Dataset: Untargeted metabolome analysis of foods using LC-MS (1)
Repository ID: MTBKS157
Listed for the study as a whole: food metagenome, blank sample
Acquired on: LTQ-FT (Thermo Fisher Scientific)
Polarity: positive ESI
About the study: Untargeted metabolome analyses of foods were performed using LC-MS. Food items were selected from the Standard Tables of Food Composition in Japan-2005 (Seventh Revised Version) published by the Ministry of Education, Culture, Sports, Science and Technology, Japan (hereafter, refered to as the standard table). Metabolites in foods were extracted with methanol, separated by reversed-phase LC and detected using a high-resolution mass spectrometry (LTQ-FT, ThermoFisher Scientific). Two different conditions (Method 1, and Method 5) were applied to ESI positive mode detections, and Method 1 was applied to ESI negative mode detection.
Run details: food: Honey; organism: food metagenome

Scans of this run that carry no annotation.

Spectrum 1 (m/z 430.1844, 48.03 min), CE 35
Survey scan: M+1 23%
{286.1698, 3}  {326.1623, 100}  {411.6744, 7}
{412.3791, 11}

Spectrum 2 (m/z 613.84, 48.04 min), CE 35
{274.0487, 10}  {357.0328, 15}  {359.1883, 29}
{392.4385, 14}  {411.3051, 21}  {424.1899, 10}
{433.0595, 25}  {450.0735, 33}  {451.1415, 16}
{474.7266, 9}  {492.7395, 13}  {496.2928, 4}
{505.2779, 27}  {517.3189, 24}  {533.1780, 15}
{550.6129, 63}  {553.3882, 20}  {568.9493, 6}
{572.2912, 20}  {577.6099, 7}  {583.1577, 6}
{583.9821, 6}  {586.5891, 14}  {595.1543, 100}
{596.3183, 79}

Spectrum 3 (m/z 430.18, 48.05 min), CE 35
{326.1769, 100}  {339.8588, 4}  {356.2431, 3}
{368.2275, 3}  {412.2152, 9}

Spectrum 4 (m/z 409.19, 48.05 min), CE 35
{203.0064, 7}  {205.0541, 4}  {247.1391, 3}
{264.9525, 22}  {278.2594, 5}  {308.1795, 4}
{309.2589, 5}  {323.3731, 3}  {337.3859, 4}
{345.0189, 4}  {349.2134, 4}  {350.8467, 6}
{365.1734, 6}  {373.1435, 18}  {379.3028, 14}
{389.4532, 5}  {391.0717, 100}  {392.3404, 3}
{399.9514, 10}

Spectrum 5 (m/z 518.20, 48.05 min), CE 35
{222.1667, 3}  {338.3611, 27}  {356.2314, 32}
{367.3602, 19}  {396.9073, 3}  {400.1433, 9}
{453.2729, 5}  {462.2390, 10}  {474.2791, 7}
{482.5779, 15}  {489.3920, 11}  {500.2770, 100}
{501.0914, 26}  {511.1834, 9}

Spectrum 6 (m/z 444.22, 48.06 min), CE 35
{228.9572, 3}  {283.0815, 3}  {336.2998, 5}
{353.1187, 5}  {353.7720, 6}  {355.4310, 3}
{356.2178, 4}  {362.7773, 5}  {370.1241, 5}
{380.2845, 6}  {383.4664, 4}  {385.2936, 7}
{390.0042, 6}  {390.7817, 19}  {398.1091, 7}
{400.2894, 7}  {403.4612, 4}  {407.4851, 5}
{409.2027, 43}  {425.4849, 21}  {426.2519, 53}
{427.1349, 100}  {434.1349, 17}  {435.2400, 6}

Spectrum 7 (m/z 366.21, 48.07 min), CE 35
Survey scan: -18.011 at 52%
{164.1057, 5}  {187.9715, 3}  {199.0567, 4}
{203.0421, 4}  {204.1363, 43}  {223.0947, 5}
{246.1584, 4}  {247.1091, 4}  {259.1657, 4}
{276.1708, 12}  {277.2515, 5}  {279.3130, 5}
{303.2872, 4}  {308.3081, 4}  {312.7068, 12}
{313.3220, 8}  {320.2220, 5}  {321.3096, 3}
{323.2370, 7}  {325.3094, 4}  {331.0474, 100}
{348.2502, 66}  {349.1669, 19}  {357.1461, 6}

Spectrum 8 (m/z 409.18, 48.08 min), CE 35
{123.0386, 3}  {198.2550, 3}  {204.2188, 6}
{213.2701, 5}  {215.9635, 9}  {242.0233, 4}
{247.1385, 19}  {253.8798, 3}  {265.1125, 15}
{279.1416, 3}  {281.1440, 3}  {284.2772, 4}
{295.3194, 3}  {309.1927, 3}  {319.1137, 4}
{321.2796, 5}  {343.3878, 5}  {355.3809, 12}
{363.1791, 15}  {373.1532, 12}  {379.1629, 28}
{381.1366, 7}  {383.4041, 5}  {391.1914, 100}
{394.3824, 5}  {400.4818, 5}

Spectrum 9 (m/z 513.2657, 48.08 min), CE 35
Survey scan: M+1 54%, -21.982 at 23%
{286.8555, 3}  {333.2850, 13}  {335.2216, 4}
{351.3102, 18}  {361.1848, 5}  {423.2793, 32}
{425.4019, 3}  {453.3904, 41}  {459.1575, 7}
{465.3427, 6}  {469.1078, 9}  {483.2385, 5}
{495.4074, 100}  {496.5241, 9}

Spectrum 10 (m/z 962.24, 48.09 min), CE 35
{524.3364, 13}  {544.2499, 8}  {562.3508, 10}
{585.8520, 15}  {700.3856, 27}  {841.5781, 21}
{862.3227, 18}  {879.3935, 10}  {889.2555, 10}
{900.6398, 21}  {934.6545, 9}  {935.9519, 100}
{944.2109, 44}

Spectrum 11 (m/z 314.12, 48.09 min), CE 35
{278.0775, 20}  {296.0419, 100}  {297.1747, 3}

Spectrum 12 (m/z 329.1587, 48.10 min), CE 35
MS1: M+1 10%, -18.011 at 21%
{108.9754, 8}  {167.0189, 41}  {185.0423, 18}
{252.8038, 8}  {275.1142, 4}  {293.2336, 12}
{311.2469, 100}
